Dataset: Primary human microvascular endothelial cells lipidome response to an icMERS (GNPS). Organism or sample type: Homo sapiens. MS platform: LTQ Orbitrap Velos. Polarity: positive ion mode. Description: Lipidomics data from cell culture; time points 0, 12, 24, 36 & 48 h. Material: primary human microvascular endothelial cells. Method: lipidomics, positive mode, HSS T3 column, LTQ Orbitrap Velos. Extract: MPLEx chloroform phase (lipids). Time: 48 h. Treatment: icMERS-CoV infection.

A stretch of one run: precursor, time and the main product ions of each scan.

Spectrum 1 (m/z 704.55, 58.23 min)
(687.7126, 3); (686.6574, 31); (686.0184, 4); (648.5424, 3); (563.5547, 100); (393.2865, 2); (392.2907, 26); (391.2765, 38); (390.2549, 19); (366.2918, 30); (365.3126, 51); (364.3178, 36); (341.3102, 9); (340.3085, 14); (339.3246, 8); (315.2934, 4); (314.3189, 7); (313.2962, 5); (311.3768, 14); (255.2607, 2); (227.1966, 9); (184.0613, 2)

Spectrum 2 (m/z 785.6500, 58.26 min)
(767.6783, 21); (726.5543, 52); (725.5651, 56); (602.5604, 6); (601.5565, 6); (184.0460, 100)

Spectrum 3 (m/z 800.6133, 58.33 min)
(782.8818, 2); (757.5999, 23); (756.6024, 8); (741.5488, 13); (659.6140, 5); (184.0434, 100)

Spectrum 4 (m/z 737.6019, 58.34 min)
(719.6763, 3); (705.7043, 3); (681.6817, 2); (662.5765, 78); (540.4308, 35); (481.3872, 89); (422.4099, 12); (406.2817, 3); (368.4120, 5); (366.3315, 10); (340.9893, 3); (340.3295, 100); (338.3979, 3); (337.3473, 3); (316.2286, 10); (283.2956, 11); (198.1608, 12); (184.1753, 4)

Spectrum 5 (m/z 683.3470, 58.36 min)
(666.1595, 100); (664.8661, 9); (627.4879, 14); (626.5676, 2); (537.6125, 3); (370.3802, 8); (339.9874, 26); (314.3506, 4); (309.2655, 90); (291.2682, 16)

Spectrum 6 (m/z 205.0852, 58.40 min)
(163.8326, 12); (149.0175, 100); (147.1823, 4); (135.1676, 12)

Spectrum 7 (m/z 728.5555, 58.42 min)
(710.6613, 14); (587.6099, 9); (390.3201, 100); (365.3757, 2); (364.2694, 5); (339.3195, 22)

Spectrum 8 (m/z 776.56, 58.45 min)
(758.6498, 15); (635.6421, 4); (591.6155, 2); (392.9459, 3); (392.3130, 100); (385.3063, 33); (294.3145, 2); (184.0371, 2)

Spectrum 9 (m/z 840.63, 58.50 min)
(655.6546, 67); (186.0495, 8); (185.0619, 24); (184.0452, 100)

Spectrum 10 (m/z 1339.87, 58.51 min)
(1322.0574, 11); (1242.8795, 3); (1177.8055, 3); (1119.0591, 6); (1093.9139, 3); (1089.7150, 2); (973.7023, 3); (955.8475, 5); (934.9858, 2); (901.0128, 3); (824.6900, 4); (800.9144, 3); (788.7941, 31); (784.8055, 2); (774.8063, 27); (773.6879, 22); (772.6735, 100); (771.7646, 5); (765.5397, 2); (762.8351, 5); (760.8672, 4); (568.6886, 7)

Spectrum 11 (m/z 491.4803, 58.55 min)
(474.4792, 100); (446.5141, 16); (436.4700, 16); (422.4293, 12); (408.3743, 18); (394.3962, 14); (380.3918, 11); (366.3364, 20); (352.3141, 17); (338.2976, 14); (324.2819, 17); (323.3123, 13); (310.2864, 14); (309.2213, 12); (296.3132, 13); (282.2610, 13); (281.2393, 11); (268.2293, 11); (267.2201, 11); (253.1627, 11); (239.1830, 11); (225.1677, 11)

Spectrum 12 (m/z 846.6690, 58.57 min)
(829.8578, 9); (828.8604, 14); (811.6486, 6); (788.7223, 41); (787.6943, 29); (786.7065, 5); (705.6642, 66); (663.6528, 3); (662.4146, 2); (661.6934, 100); (660.7208, 12); (659.7570, 8); (605.6919, 3); (580.4301, 6); (564.2784, 5); (562.2513, 4); (552.4960, 5); (526.4531, 2); (227.2307, 4); (184.0782, 72)

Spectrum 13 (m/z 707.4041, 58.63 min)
(690.4207, 52); (689.7361, 16); (688.6240, 5); (651.5894, 3); (351.3470, 100); (333.3456, 30); (322.0428, 40)

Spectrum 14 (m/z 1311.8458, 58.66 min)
(1294.2054, 7); (1279.9701, 3); (1258.2893, 3); (1247.8909, 2); (1165.2921, 2); (1150.3098, 3); (1051.9537, 3); (1030.7524, 3); (872.5415, 3); (788.6760, 46); (784.9595, 2); (773.6118, 4); (772.7672, 14); (760.7321, 5); (746.7192, 100); (744.8090, 6); (735.8454, 3); (622.6473, 5); (566.6529, 18); (524.6884, 3)

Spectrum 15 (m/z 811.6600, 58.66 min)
(793.7009, 18); (753.5920, 3); (752.5947, 70); (751.6397, 100); (628.5911, 11); (627.5634, 15); (442.5309, 2); (441.5402, 16); (440.5030, 13); (184.0575, 90)

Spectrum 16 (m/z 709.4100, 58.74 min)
(692.2365, 100); (690.8785, 13); (653.5277, 18); (652.9044, 5); (597.4998, 3); (585.4815, 5); (563.5767, 7); (353.3359, 38); (352.3940, 34); (351.3715, 65); (340.3445, 2); (335.3604, 12); (334.3415, 9); (333.3496, 19); (323.9595, 19); (323.0347, 8); (322.0029, 16)

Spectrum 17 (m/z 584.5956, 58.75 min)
(584.5945, 22); (566.6366, 100); (565.9230, 4); (550.6168, 7); (538.5869, 12); (524.5213, 9); (510.5420, 7); (496.5113, 6); (482.4854, 6); (468.4772, 6); (454.4351, 8); (440.5010, 10); (426.4522, 37); (412.4290, 45); (408.4739, 5); (396.4036, 4); (394.4438, 6); (366.4389, 6); (312.3593, 5); (299.3264, 17); (296.3154, 25); (284.2934, 4)

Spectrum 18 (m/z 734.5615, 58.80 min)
(717.6605, 2); (647.4453, 4); (294.2987, 22); (184.0588, 100)

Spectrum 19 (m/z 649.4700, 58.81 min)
(649.4648, 21); (593.4024, 100); (592.3982, 22); (551.3273, 7); (537.3439, 87); (536.3356, 51); (535.3323, 5); (495.2647, 9); (481.2479, 22)

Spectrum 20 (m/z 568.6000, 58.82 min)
(568.5984, 100); (550.5908, 15); (549.5793, 11); (532.5814, 2); (522.5587, 1); (512.2623, 1); (456.2018, 1); (324.3614, 1); (312.3257, 14); (311.3136, 13); (310.3102, 10); (301.3287, 1); (300.3257, 4); (298.3144, 1); (297.3342, 12); (297.2982, 1); (296.3308, 23); (296.2950, 1); (294.3145, 1); (282.3150, 1); (268.3001, 1)

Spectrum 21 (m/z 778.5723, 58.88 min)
(760.6489, 21); (637.5915, 13); (418.3060, 29); (415.3598, 4); (392.9610, 3); (392.2978, 100); (390.3470, 9); (389.3203, 4); (387.3129, 43); (364.3007, 9); (361.3017, 6); (294.3434, 3)

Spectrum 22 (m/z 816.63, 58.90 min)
(798.7199, 3); (773.5778, 3); (757.6663, 4); (631.6619, 8); (283.2563, 3); (186.0585, 10); (185.0486, 30); (184.0420, 100)

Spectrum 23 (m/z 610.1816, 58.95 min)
(489.0550, 2); (418.9944, 5); (415.0360, 11); (400.9839, 15); (355.0693, 100); (344.9761, 4); (326.9655, 3); (299.0612, 14); (285.0090, 22); (281.0506, 18); (266.9984, 10); (239.0945, 10); (225.0423, 2); (221.0840, 30); (149.0446, 15); (147.0653, 4)

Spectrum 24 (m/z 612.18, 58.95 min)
(420.9920, 6); (417.0341, 11); (402.9819, 16); (357.0668, 100); (356.0698, 41); (355.0693, 62); (301.0582, 10); (299.0613, 12); (287.0060, 16); (286.0093, 9); (285.0089, 19); (283.0477, 14); (282.0511, 6); (281.0505, 18); (266.9985, 9); (264.2678, 6); (239.0943, 11); (223.0804, 15); (222.0846, 9); (221.0839, 34); (149.0445, 22); (147.0653, 6)

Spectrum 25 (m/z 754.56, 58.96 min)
(736.6523, 36); (735.7399, 5); (613.5918, 87); (394.3128, 56); (393.3355, 100); (392.3392, 69); (390.3178, 20); (385.4254, 4); (384.4587, 11); (365.3476, 7); (364.2920, 4); (363.2900, 17); (362.3015, 24); (361.3004, 16)

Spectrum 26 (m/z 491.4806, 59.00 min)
(491.4792, 66); (473.4705, 30); (197.1535, 26); (183.1375, 24); (179.1428, 30); (169.1220, 29); (165.1634, 39); (165.1270, 30); (155.1064, 50); (151.1477, 74); (151.1114, 30); (141.0907, 27); (137.1322, 85); (137.0959, 40); (127.0750, 33); (123.1165, 100); (123.0802, 30); (113.0593, 90); (111.1165, 36); (109.1008, 98); (97.1007, 35); (95.0850, 57)

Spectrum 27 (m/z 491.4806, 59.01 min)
(473.4889, 100); (445.4899, 10); (435.4230, 17); (421.3604, 14); (407.3523, 22); (393.3295, 14); (379.3255, 16); (365.3055, 23); (351.2965, 23); (337.3077, 21); (323.2795, 24); (309.2641, 21); (295.2512, 19); (281.2576, 22); (267.1920, 20); (253.2039, 16); (239.1958, 17); (225.1918, 13); (211.2091, 12); (197.1421, 11); (151.1159, 8); (137.1372, 9)

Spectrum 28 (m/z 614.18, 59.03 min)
(419.0313, 10); (417.0345, 9); (404.9799, 14); (403.9804, 10); (402.9815, 13); (359.0645, 59); (358.0670, 48); (357.0670, 100); (356.0703, 28); (355.0696, 21); (301.0588, 15); (287.0063, 24); (286.0096, 9); (285.0093, 9); (283.0475, 21); (281.0508, 10); (268.9952, 11); (223.0804, 25); (222.0840, 12); (221.0838, 25); (151.0411, 12); (149.0446, 20)

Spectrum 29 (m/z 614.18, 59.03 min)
(597.3947, 7); (596.7777, 7); (595.6720, 5); (581.1476, 13); (558.4461, 4); (557.3060, 7); (419.0406, 2); (375.0349, 4); (374.1729, 2); (373.2339, 6); (359.0845, 67); (358.0858, 48); (357.1061, 100); (356.1301, 25); (355.1279, 18); (285.1661, 2); (283.0763, 4); (282.1930, 2); (269.0441, 3); (264.3279, 3); (223.0796, 4); (221.0934, 3)

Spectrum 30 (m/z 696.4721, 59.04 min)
(679.5157, 100); (678.8231, 87); (677.8758, 22); (661.6457, 30); (660.6799, 15); (650.5643, 11); (641.5056, 18); (640.5063, 33); (638.8107, 14); (633.6697, 10); (609.6346, 28); (549.4999, 53); (451.3317, 13); (437.4154, 8); (425.4119, 40); (423.3830, 16); (411.4092, 9); (397.3217, 18); (340.1190, 9); (322.3401, 47); (321.3781, 20); (311.3506, 9)

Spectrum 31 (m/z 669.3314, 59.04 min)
(557.3743, 4); (312.2973, 17); (311.2937, 97); (284.2661, 15); (283.2627, 100)

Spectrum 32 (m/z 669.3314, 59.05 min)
(652.0461, 15); (650.7125, 5); (613.4497, 46); (557.4454, 5); (386.3519, 3); (340.0041, 4); (312.2993, 22); (311.3321, 100); (295.2443, 9); (284.2329, 17); (283.2566, 90)

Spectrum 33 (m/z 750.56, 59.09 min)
(733.6826, 10); (732.5357, 33); (715.7587, 5); (707.5695, 41); (697.7279, 4); (664.4558, 21); (663.5353, 100); (662.9099, 6); (652.4831, 7); (627.5014, 56); (625.6980, 5); (610.6946, 4); (609.5853, 56); (608.5590, 22); (607.5875, 25); (606.7545, 5); (565.5794, 7); (390.2891, 37); (387.3364, 23); (364.2725, 30); (361.3482, 16); (184.0279, 10)

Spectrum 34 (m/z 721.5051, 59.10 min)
(663.4506, 4); (650.8964, 2); (608.4070, 2); (607.3912, 13); (581.5386, 17); (580.5452, 3); (570.2328, 2); (551.3279, 18); (495.2656, 8); (389.2498, 2); (186.0770, 7); (185.0767, 23); (184.0731, 100); (124.9997, 3); (95.0851, 3)

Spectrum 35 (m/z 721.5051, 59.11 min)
(705.6653, 5); (704.8466, 8); (703.8297, 2); (664.5400, 4); (663.4398, 71); (607.4030, 4); (581.5751, 78); (580.5952, 100); (579.6060, 17); (185.0285, 6); (184.0703, 37)

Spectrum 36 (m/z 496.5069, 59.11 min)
(440.2057, 100); (439.2024, 18); (384.1437, 50); (383.1402, 21); (328.0807, 10); (327.0775, 7)

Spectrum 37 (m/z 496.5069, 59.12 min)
(440.9228, 2); (440.2648, 100); (384.2364, 5); (383.2523, 3)

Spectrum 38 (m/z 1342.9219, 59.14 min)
(1325.7635, 69); (1051.6918, 5); (664.6677, 32); (663.5940, 100); (607.1005, 36)

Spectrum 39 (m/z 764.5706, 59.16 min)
(186.0775, 5); (185.0766, 16); (184.0730, 73); (124.9995, 3); (102.1273, 100)

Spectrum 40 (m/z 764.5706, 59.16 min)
(748.0084, 3); (746.9897, 3); (665.6666, 2); (663.6323, 10); (584.6233, 2); (579.6500, 25); (404.4427, 2); (186.1111, 11); (185.0725, 20); (184.1030, 100)

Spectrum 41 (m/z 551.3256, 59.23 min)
(551.3283, 7); (495.2649, 100); (439.2025, 55); (383.1400, 12)

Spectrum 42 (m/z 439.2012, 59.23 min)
(439.2029, 63); (384.1425, 3); (383.1403, 100); (327.0778, 62)

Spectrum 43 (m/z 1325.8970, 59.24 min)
(664.4626, 88); (663.4351, 100); (608.3950, 30); (607.3846, 37); (552.3998, 14); (551.3208, 28); (496.2449, 15); (495.2306, 32); (440.1690, 4); (439.2118, 7); (383.1760, 3); (327.0848, 3)

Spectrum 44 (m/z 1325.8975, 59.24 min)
(663.5067, 100); (607.4196, 34); (551.3388, 24); (495.2780, 26); (439.2292, 6); (383.1583, 2)

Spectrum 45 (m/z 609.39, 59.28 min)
(609.3975, 16); (591.5835, 2); (553.3341, 73); (552.3302, 16); (497.2712, 100); (496.2686, 44); (495.2660, 5); (441.2079, 10); (440.2041, 8); (343.3277, 2); (310.3091, 2); (282.2792, 2)

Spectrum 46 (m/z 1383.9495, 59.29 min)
(1361.0602, 8); (1339.8077, 8); (1313.7532, 5); (1244.9752, 14); (1183.9275, 38); (1182.7642, 47); (1021.8496, 49); (1020.8103, 100); (839.4124, 3); (827.6152, 4); (809.7865, 3); (802.7438, 6); (780.7428, 2); (730.6602, 6); (723.6139, 23); (722.7823, 5); (629.5094, 4)

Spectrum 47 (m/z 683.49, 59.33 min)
(666.5497, 85); (665.7578, 100); (656.6199, 7); (627.6263, 51); (625.8677, 16); (571.5517, 31); (565.7669, 9); (553.2495, 15); (513.6527, 18); (487.5021, 8); (475.4631, 8); (441.4587, 50); (440.8262, 10); (415.2729, 7); (412.3284, 9); (408.4895, 8); (401.3984, 18); (370.6870, 16); (329.1304, 17); (309.2406, 26); (300.7251, 8); (217.2066, 10)

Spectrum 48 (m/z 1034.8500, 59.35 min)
(372.4085, 27); (371.4058, 100); (370.4013, 84)

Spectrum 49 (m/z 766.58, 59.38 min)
(406.3073, 3); (403.3200, 3); (389.3043, 100); (378.2758, 18); (377.3059, 2); (361.2728, 10); (280.2986, 4); (186.0780, 2); (185.0759, 2); (184.0729, 19); (121.1006, 3); (119.0850, 2); (103.1306, 15); (102.1273, 54); (95.0852, 2)

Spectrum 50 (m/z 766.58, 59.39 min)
(748.6263, 19); (625.6385, 6); (512.4028, 2); (406.2996, 24); (404.3591, 3); (390.2448, 4); (389.2793, 39); (378.2716, 100); (377.6571, 4); (364.3121, 4); (361.2851, 6); (280.3282, 3); (184.1486, 2)

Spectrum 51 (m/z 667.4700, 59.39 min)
(611.4027, 23); (610.3987, 7); (555.3395, 67); (554.3364, 54); (553.3337, 14); (552.3276, 3); (499.2769, 79); (498.2739, 100); (497.2714, 43); (496.2688, 9); (443.2121, 6); (442.2102, 16); (441.2092, 11); (440.2028, 3); (159.8532, 2)

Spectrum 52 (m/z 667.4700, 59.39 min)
(611.4523, 100); (610.5178, 40); (609.4641, 6); (555.3795, 12); (554.4141, 9)

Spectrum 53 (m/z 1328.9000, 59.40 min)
(930.0395, 3); (666.5993, 26); (665.5543, 100); (664.5602, 96); (663.4814, 33); (610.5525, 12); (609.5157, 27); (608.4502, 29); (607.4054, 14); (554.4160, 3); (553.4695, 15); (552.4108, 35); (551.4114, 13); (498.3494, 7); (497.4030, 18); (496.4545, 26); (495.3512, 19); (441.2506, 3); (440.3079, 7); (439.2551, 2); (384.1921, 2)

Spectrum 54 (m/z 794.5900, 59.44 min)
(777.7346, 6); (776.8988, 5); (759.7789, 4); (751.7377, 28); (751.0922, 4); (735.7098, 14); (734.6815, 5); (664.4894, 3); (663.5864, 3); (653.6254, 100); (652.4269, 4); (639.6660, 4); (631.7224, 4); (614.6512, 3); (613.7133, 7); (611.7171, 3); (609.6846, 12); (607.8713, 5); (405.4170, 6); (404.2282, 3); (264.3323, 3); (184.0554, 41)

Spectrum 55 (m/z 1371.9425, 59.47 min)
(1354.1133, 15); (1178.9664, 4); (1168.9801, 40); (1151.0063, 9); (844.8584, 11); (789.6099, 13); (788.7756, 100); (781.5106, 8); (766.9242, 20); (734.5059, 5); (708.8485, 6); (683.0667, 3); (391.7166, 5)

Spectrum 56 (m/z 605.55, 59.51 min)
(587.7124, 14); (586.6331, 10); (549.5116, 4); (531.5166, 19); (341.3475, 3); (325.3991, 3); (323.2999, 3); (321.2641, 17); (267.2609, 34); (265.2541, 100); (249.2418, 7); (247.2104, 21); (179.2119, 4); (177.2233, 3); (167.1681, 2); (165.1997, 6); (163.1557, 3); (153.1445, 3); (151.1440, 6); (149.1080, 6); (137.1805, 7); (135.1700, 6)

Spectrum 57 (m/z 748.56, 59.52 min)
(607.5560, 100); (606.5522, 13); (605.5490, 10); (265.2508, 2); (185.0763, 3); (184.0731, 31)

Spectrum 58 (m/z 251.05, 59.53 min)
(233.1886, 100); (223.2201, 7); (222.2704, 7); (209.0821, 27); (205.1004, 27); (194.1193, 7); (193.0259, 5); (137.1172, 7); (110.0273, 7)

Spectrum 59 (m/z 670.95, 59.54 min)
(654.4149, 25); (653.5291, 36); (652.7049, 67); (628.6459, 6); (615.4656, 19); (614.4676, 24); (613.5184, 15); (544.7379, 6); (537.9937, 8); (523.5292, 23); (425.3902, 12); (397.3788, 5); (384.2223, 6); (340.1529, 16); (313.3197, 34); (312.3151, 71); (297.7432, 5); (285.2457, 35); (284.2944, 100); (283.3146, 51); (269.3277, 5); (249.2130, 7)

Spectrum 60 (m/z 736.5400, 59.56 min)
(663.4559, 6); (657.5089, 2); (607.3902, 15); (551.3323, 10); (294.3155, 4); (292.3005, 2); (284.2653, 4); (283.2623, 3); (266.2839, 17); (228.2036, 6); (227.1999, 12); (186.0770, 6); (185.0765, 22); (184.0729, 100)

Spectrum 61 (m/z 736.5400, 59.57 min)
(719.6401, 8); (718.7116, 8); (717.9027, 4); (701.7056, 4); (663.4692, 100); (607.3231, 11); (595.6466, 7); (551.5691, 12); (491.4525, 3); (465.4230, 4); (311.3659, 4); (294.3016, 2); (284.2608, 10); (283.3315, 10); (266.3199, 10); (255.2895, 3); (228.1441, 8); (227.1966, 13); (186.1375, 3); (185.1429, 9); (184.0475, 50)

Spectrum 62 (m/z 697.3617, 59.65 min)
(681.2672, 100); (680.0652, 15); (679.1359, 4); (341.0267, 9); (339.9673, 27); (324.3360, 81); (323.3689, 41); (322.7398, 3); (306.3795, 16); (305.3553, 9)

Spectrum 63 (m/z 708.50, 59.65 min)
(663.4520, 44); (607.3900, 100); (551.3276, 85); (495.2645, 26)
